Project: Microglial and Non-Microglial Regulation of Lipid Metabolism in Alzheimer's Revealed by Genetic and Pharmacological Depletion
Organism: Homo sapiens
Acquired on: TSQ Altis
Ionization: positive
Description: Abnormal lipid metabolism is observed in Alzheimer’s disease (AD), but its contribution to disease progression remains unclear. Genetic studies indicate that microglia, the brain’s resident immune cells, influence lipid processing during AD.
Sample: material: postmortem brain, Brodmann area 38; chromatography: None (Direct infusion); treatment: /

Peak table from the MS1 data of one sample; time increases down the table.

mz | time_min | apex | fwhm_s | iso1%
730.8 | 5.12 | 4.1e5 | 261 | -
714.3 | 5.12 | 3.9e5 | 3 | -
699.1 | 5.12 | 3.8e5 | 249 | -
892.8 | 5.12 | 2.8e5 | 261 | -
750.2 | 5.13 | 4.1e5 | 7 | -
702.8 | 5.13 | 3.3e5 | 286 | -
613.8 | 5.13 | 3.3e5 | 287 | -
623.2 | 5.13 | 3.0e5 | 261 | -
706.2 | 5.13 | 3.0e5 | 276 | -
662.0 | 5.13 | 2.9e5 | 265 | -
612.6 | 5.13 | 2.8e5 | 11 | -
687.7 | 5.14 | 4.6e5 | 254 | -
688.8 | 5.14 | 4.3e5 | 14 | -
718.9 | 5.14 | 4.0e5 | 16 | -
634.0 | 5.14 | 3.5e5 | 259 | -
649.3 | 5.14 | 3.3e5 | 19 | -
611.7 | 5.14 | 3.0e5 | 10 | -
654.8 | 5.16 | 3.2e5 | 251 | -
610.9 | 5.16 | 3.2e5 | 6 | -
614.3 | 5.16 | 2.8e5 | 259 | -
675.7 | 5.17 | 4.1e5 | 7 | -
603.0 | 5.17 | 3.6e5 | 14 | -
872.2 | 5.17 | 2.9e5 | 10 | -
746.6 | 5.18 | 6.3e5 | 21 | -
743.7 | 5.18 | 4.9e5 | 14 | -
703.8 | 5.18 | 4.2e5 | 6 | -
642.2 | 5.18 | 3.7e5 | 276 | -
608.9 | 5.18 | 3.1e5 | 9 | -
619.5 | 5.20 | 4.8e5 | 4 | -
620.9 | 5.20 | 4.4e5 | 13 | -
686.4 | 5.20 | 4.2e5 | 8 | -
620.1 | 5.20 | 3.2e5 | 286 | -
677.9 | 5.20 | 2.8e5 | 269 | -
778.4 | 5.21 | 4.7e5 | 13 | -
666.4 | 5.21 | 3.6e5 | 5 | -
638.9 | 5.21 | 3.5e5 | 14 | -
618.2 | 5.21 | 3.1e5 | 10 | -
687.3 | 5.22 | 4.0e5 | 269 | -
624.1 | 5.22 | 3.0e5 | 18 | -
671.2 | 5.22 | 2.8e5 | 14 | -
631.1 | 5.22 | 2.7e5 | 8 | -
600.7 | 5.24 | 4.1e5 | 9 | -
649.9 | 5.24 | 4.0e5 | 14 | -
627.2 | 5.24 | 3.9e5 | 22 | -
634.9 | 5.24 | 3.4e5 | 264 | -
829.5 | 5.24 | 3.3e5 | 14 | -
824.2 | 5.24 | 3.2e5 | 7 | -
641.4 | 5.25 | 5.0e5 | 6 | -
640.6 | 5.25 | 4.2e5 | 28 | -
846.9 | 5.25 | 3.1e5 | 7 | -
749.0 | 5.26 | 4.0e5 | 9 | -
646.6 | 5.26 | 3.9e5 | 6 | -
625.2 | 5.26 | 3.8e5 | 263 | -
666.7 | 5.26 | 3.4e5 | 23 | -
823.5 | 5.26 | 3.4e5 | 271 | -
840.0 | 5.26 | 3.0e5 | 14 | -
881.6 | 5.28 | 3.4e5 | 17 | -
971.7 | 5.28 | 3.2e5 | 10 | 81
686.8 | 5.28 | 3.0e5 | 6 | -
883.8 | 5.28 | 2.7e5 | 18 | -
642.9 | 5.29 | 3.1e5 | 14 | -
658.0 | 5.29 | 2.8e5 | 32 | -
638.6 | 5.30 | 4.4e5 | 273 | -
672.5 | 5.30 | 3.6e5 | 5 | 69
612.2 | 5.30 | 3.1e5 | 18 | -
677.3 | 5.30 | 3.1e5 | 4 | -
626.1 | 5.30 | 3.0e5 | 10 | -
685.4 | 5.30 | 2.8e5 | 18 | -
604.6 | 5.32 | 3.5e5 | 18 | -
637.0 | 5.32 | 3.5e5 | 280 | -
648.9 | 5.32 | 3.4e5 | 282 | -
627.7 | 5.32 | 3.0e5 | 19 | -
662.4 | 5.32 | 2.9e5 | 16 | -
652.0 | 5.33 | 4.9e5 | 21 | -
646.0 | 5.33 | 4.3e5 | 7 | -
609.4 | 5.33 | 4.0e5 | 81 | -
656.4 | 5.33 | 3.8e5 | 274 | -
720.4 | 5.33 | 3.6e5 | 265 | -
644.4 | 5.33 | 3.6e5 | 14 | -
666.3 | 5.33 | 3.5e5 | 10 | -
671.2 | 5.33 | 2.9e5 | 6 | -
613.8 | 5.34 | 3.9e5 | 14 | -
610.6 | 5.34 | 3.9e5 | 13 | -
718.6 | 5.34 | 3.8e5 | 16 | -
650.8 | 5.34 | 3.1e5 | 16 | -
628.1 | 5.34 | 2.9e5 | 12 | -
675.8 | 5.34 | 2.9e5 | 5 | -
600.9 | 5.36 | 5.5e5 | 7 | -
750.3 | 5.36 | 4.5e5 | 22 | -
617.1 | 5.36 | 4.1e5 | 9 | -
653.0 | 5.36 | 3.4e5 | 27 | -
607.7 | 5.36 | 3.2e5 | 9 | -
602.5 | 5.36 | 2.9e5 | 16 | -
860.6 | 5.37 | 5.1e5 | 26 | -
686.3 | 5.37 | 4.4e5 | 17 | -
824.0 | 5.37 | 3.9e5 | 10 | -
705.3 | 5.37 | 3.7e5 | 28 | -
606.3 | 5.37 | 3.7e5 | 314 | -
622.8 | 5.37 | 3.4e5 | 285 | -
600.4 | 5.37 | 3.1e5 | 14 | -
